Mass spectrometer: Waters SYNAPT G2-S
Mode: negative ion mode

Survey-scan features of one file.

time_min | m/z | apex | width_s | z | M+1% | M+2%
0.69 | 549.162 | 8.1e2 | 4 | - | - | -
0.69 | 143.046 | 7.8e2 | 5 | - | - | -
0.69 | 240.017 | 6.8e2 | 6 | - | - | -
0.69 | 114.019 | 6.8e2 | 7 | - | - | -
0.69 | 265.056 | 6.1e2 | 4 | - | - | -
0.69 | 267.072 | 5.6e2 | 5 | - | - | -
0.69 | 876.304 | 5.5e2 | 4 | - | - | -
0.71 | 111.020 | 5.0e3 | 4 | - | - | -
0.71 | 173.057 | 5.0e3 | 4 | - | - | -
0.71 | 369.102 | 4.7e3 | 4 | - | - | -
0.71 | 209.030 | 4.3e3 | 4 | - | - | -
0.71 | 273.027 | 4.3e3 | 4 | - | - | -
0.71 | 158.046 | 3.7e3 | 3 | - | - | -
0.71 | 146.046 | 2.9e3 | 4 | - | - | -
0.71 | 270.063 | 2.8e3 | 4 | - | - | -
0.71 | 106.981 | 2.5e3 | 4 | - | - | -
0.71 | 119.035 | 1.4e3 | 8 | - | - | -
0.71 | 337.075 | 1.4e3 | 3 | - | - | -
0.71 | 241.979 | 1.3e3 | 5 | - | - | -
0.71 | 253.050 | 1.2e3 | 4 | - | - | -
0.71 | 194.997 | 8.5e2 | 4 | - | - | -
0.71 | 284.043 | 6.7e2 | 7 | - | - | -
0.71 | 181.017 | 6.5e2 | 6 | - | - | -
0.71 | 187.109 | 6.1e2 | 6 | - | - | -
0.71 | 211.001 | 5.0e2 | 4 | - | - | -
0.72 | 159.030 | 4.6e3 | 6 | - | - | -
0.72 | 295.059 | 3.5e3 | 4 | - | - | -
0.72 | 254.033 | 2.6e3 | 7 | - | - | -
0.72 | 115.040 | 9.9e2 | 3 | - | - | -
0.72 | 193.071 | 9.2e2 | 3 | - | - | -
0.72 | 204.033 | 8.3e2 | 9 | - | - | -
0.72 | 248.023 | 8.3e2 | 4 | - | - | -
0.72 | 243.017 | 7.9e2 | 5 | - | - | -
0.72 | 314.018 | 7.8e2 | 7 | - | - | -
0.72 | 157.014 | 7.6e2 | 5 | - | - | -
0.72 | 234.061 | 7.4e2 | 6 | - | - | -
0.72 | 282.029 | 6.6e2 | 6 | - | - | -
0.72 | 211.028 | 6.0e2 | 6 | - | - | -
0.72 | 281.045 | 5.0e2 | 5 | - | - | -
0.72 | 164.986 | 3.9e2 | 5 | - | - | -
